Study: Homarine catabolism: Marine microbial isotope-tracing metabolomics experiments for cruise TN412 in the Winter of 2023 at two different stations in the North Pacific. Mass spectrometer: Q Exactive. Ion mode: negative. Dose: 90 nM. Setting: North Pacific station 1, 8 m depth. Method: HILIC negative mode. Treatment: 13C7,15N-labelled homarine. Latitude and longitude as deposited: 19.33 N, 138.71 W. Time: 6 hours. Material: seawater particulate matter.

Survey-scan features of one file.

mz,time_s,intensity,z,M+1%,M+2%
116.927,770,5.8e5,-,-,-
106.040,771,3.2e5,-,-,-
61.987,775,1.7e6,-,-,-
90.970,775,3.6e5,-,-,-
106.040,779,3.4e5,-,-,-
132.029,780,1.1e6,-,-,-
61.987,783,1.5e6,-,-,-
248.973,789,1.7e7,1,2,-
61.987,789,3.2e6,-,-,-
134.894,789,7.7e5,-,-,-
80.916,789,2.9e5,-,-,-
157.015,790,2.9e5,-,-,-
80.964,792,6.3e5,-,-,-
90.970,793,4.3e5,-,-,-
61.987,794,1.7e6,-,-,-
116.927,796,7.2e5,-,-,-
87.044,796,3.5e5,-,-,-
106.040,797,4.4e5,-,-,-
61.987,800,1.6e6,-,-,-
147.029,800,3.2e5,-,-,-
73.028,800,2.7e5,-,-,-
117.018,803,4.2e5,-,-,-
90.970,805,4.3e5,-,-,-
116.927,809,7.3e5,-,-,-
90.970,810,4.5e5,-,-,-
61.987,812,1.6e6,-,-,-
133.013,815,1.4e6,-,-,-
106.040,815,5.2e5,-,-,-
116.927,817,8.2e5,-,-,-
90.970,823,5.1e5,-,-,-
80.964,823,3.6e5,-,-,-
116.927,826,8.2e5,-,-,-
61.987,832,1.4e6,-,-,-
175.024,834,5.8e5,1,5,-
90.970,834,4.6e5,-,-,-
91.021,837,2.7e5,-,-,-
116.927,838,7.4e5,-,-,-
165.019,842,9.3e5,1,11,-
133.013,843,1.4e6,1,7,-
121.028,843,3.0e5,-,-,-
106.040,845,5.3e5,-,-,-
90.970,846,4.5e5,-,-,-
116.927,860,9.1e5,-,-,-
103.998,860,5.1e5,-,-,-
106.040,861,2.6e5,-,-,-
116.927,871,8.2e5,-,-,-
80.964,873,4.7e5,-,-,-
106.040,876,3.1e5,-,-,-
90.970,881,5.0e5,-,-,-
61.987,885,1.2e6,-,-,-
106.040,889,5.1e5,1,4,-
80.964,890,5.0e5,-,-,-
90.970,893,4.8e5,-,-,-
116.927,896,9.6e5,-,-,-
118.941,896,5.5e5,-,-,-
91.021,899,2.9e5,-,-,-
101.060,899,2.9e5,-,-,-
62.996,899,6.1e6,-,-,-
61.001,899,7.5e5,-,-,-
96.941,902,1.9e6,-,-,-
176.916,903,2.1e6,-,-,-
96.959,904,1.1e9,-,-,-
194.927,904,1.6e8,1,0,9
97.958,904,1.0e7,-,-,-
98.963,904,9.6e6,-,-,-
79.956,904,4.8e6,-,-,-
195.926,904,2.7e6,-,-,-
100.959,904,4.5e5,-,-,-
81.952,905,5.0e5,-,-,-
124.019,905,3.9e5,-,-,-
98.955,906,5.0e7,-,-,-
96.941,906,2.1e6,-,-,-
292.895,906,1.4e6,-,-,-
213.073,906,5.2e5,-,-,-
505.856,906,4.1e5,-,-,-
330.842,907,5.4e5,-,-,-
198.919,907,4.1e5,-,-,-
97.963,908,1.9e6,-,-,-
61.001,909,8.3e5,-,-,-
95.951,909,4.7e5,-,-,-
216.909,909,1.2e6,-,-,-
174.937,910,3.6e5,-,-,-
157.015,911,4.8e5,-,-,-
255.233,912,3.3e5,-,-,-
96.977,913,8.5e5,-,-,-
96.713,913,8.3e5,-,-,-
97.206,913,8.1e5,-,-,-
61.115,913,3.7e5,-,-,-
249.977,915,3.0e5,-,-,-
61.995,919,8.7e6,-,-,-
61.987,919,2.0e6,-,-,-
61.001,919,6.3e5,-,-,-
80.964,919,5.9e5,-,-,-
91.021,919,3.6e5,-,-,-
62.996,925,6.2e6,-,-,-
115.075,925,4.8e5,-,-,-
96.942,927,2.6e5,-,-,-
116.927,930,6.0e5,-,-,-
88.987,933,3.2e6,1,3,-
196.885,934,3.6e5,-,-,-
